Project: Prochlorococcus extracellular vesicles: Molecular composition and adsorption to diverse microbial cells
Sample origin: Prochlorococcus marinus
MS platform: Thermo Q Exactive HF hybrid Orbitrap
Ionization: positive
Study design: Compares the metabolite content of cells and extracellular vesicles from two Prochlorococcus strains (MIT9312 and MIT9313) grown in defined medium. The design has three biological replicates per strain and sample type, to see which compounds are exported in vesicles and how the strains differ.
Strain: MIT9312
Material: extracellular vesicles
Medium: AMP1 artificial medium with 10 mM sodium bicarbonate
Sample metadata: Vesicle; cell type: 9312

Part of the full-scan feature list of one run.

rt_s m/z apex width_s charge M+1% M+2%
1392 272.898 9.3e4 6 - - -
1392 312.892 8.8e4 7 - - -
1392 112.076 8.1e4 309 - - -
1392 310.875 6.2e4 4 - - -
1393 138.066 3.9e5 378 - - -
1393 136.087 3.9e5 784 - - -
1393 346.864 3.4e5 9 - - -
1393 390.853 2.9e5 8 - - -
1393 347.897 2.8e5 11 - - -
1393 474.836 2.6e5 11 - - -
1393 325.915 2.4e5 10 - - -
1393 368.871 2.3e5 10 - - -
1393 166.934 1.6e5 12 - - -
1393 128.118 1.5e5 5 - - -
1393 704.801 1.4e5 9 - - -
1393 598.836 1.2e5 10 - - -
1393 326.852 1.2e5 6 - - -
1393 282.871 1.0e5 5 - - -
1393 146.926 8.8e4 10 - - -
1394 250.892 3.7e5 12 - - -
1394 642.800 3.6e5 9 - - -
1394 412.835 3.5e5 9 - - -
1394 368.845 2.8e5 10 - - -
1394 452.854 2.6e5 10 - - -
1394 620.819 2.4e5 9 - - -
1394 151.098 2.3e5 523 - - -
1394 434.817 2.3e5 9 - - -
1394 496.819 2.2e5 9 - - -
1394 580.800 2.2e5 13 - - -
1394 536.836 2.1e5 10 - - -
1394 95.044 2.0e5 14 - - -
1394 434.849 1.7e5 8 - - -
1394 334.874 1.5e5 15 - - -
1394 228.909 1.5e5 10 - - -
1394 394.857 1.4e5 9 - - -
1394 416.838 1.3e5 11 - - -
1394 352.864 1.3e5 6 - - -
1394 500.822 1.3e5 6 - - -
1394 352.876 1.2e5 12 - - -
1394 523.840 1.2e5 5 - - -
1394 602.782 1.0e5 6 - - -
1394 215.973 1.0e5 11 - - -
1394 129.332 9.4e4 6 - - -
1394 162.962 8.3e4 7 - - -
1395 160.965 5.5e5 17 - - -
1395 100.051 4.6e5 471 - - -
1395 225.001 4.3e5 14 - - -
1395 214.939 3.1e5 14 - - -
1395 726.783 2.8e5 9 - - -
1395 96.056 2.7e5 524 - - -
1395 518.801 2.6e5 12 - - -
1395 254.899 2.5e5 11 - - -
1395 84.056 2.3e5 403 - - -
1395 334.898 1.8e5 6 - - -
1395 162.929 1.8e5 12 - - -
1395 148.967 1.7e5 12 - - -
1395 810.765 1.5e5 8 - - -
1395 514.854 1.5e5 10 - - -
1395 294.892 1.4e5 14 - - -
1395 184.978 1.4e5 12 - - -
1395 390.828 1.1e5 8 - - -
1395 730.726 1.1e5 8 - - -
1396 294.906 5.3e5 16 - - -
1396 227.970 4.8e5 16 - - -
1396 184.920 2.3e5 11 - - -
1396 166.098 2.1e5 596 - - -
1396 268.902 1.7e5 15 - - -
1397 350.879 4.5e5 22 - - -
1397 242.914 4.1e5 18 - - -
1397 530.814 3.8e5 6 - - -
1397 289.939 3.2e5 14 - - -
1397 284.907 3.1e5 16 - - -
1397 558.818 2.8e5 14 - - -
1397 748.764 2.1e5 11 - - -
1397 624.763 1.8e5 8 - - -
1397 356.856 1.7e5 8 - - -
1397 243.948 1.5e5 15 - - -
1397 734.733 1.0e5 6 - - -
1397 290.884 2.9e5 15 - - -
1397 540.781 1.8e5 13 - - -
1397 710.817 1.7e5 9 - - -
1397 191.104 1.6e5 312 - - -
1397 532.815 1.5e5 4 - - -
1397 664.781 1.2e5 9 - - -
1398 252.916 4.2e5 12 - - -
1398 372.861 4.1e5 17 - - -
1398 292.876 3.9e5 22 - - -
1398 139.087 1.9e5 538 - - -
1398 130.061 1.6e5 305 - - -
1398 586.786 1.5e5 10 - - -
1398 478.859 1.1e5 8 - - -
1399 293.909 4.8e5 17 - - -
1399 442.864 2.2e5 9 - - -
1399 348.878 1.7e5 16 - - -
1399 634.771 1.6e5 9 - - -
1400 610.772 5.1e5 23 - - -
1400 306.889 4.4e5 21 - - -
1400 796.771 4.3e5 36 - - -
1400 776.808 3.8e5 7 - - -
1400 504.805 3.1e5 15 - - -
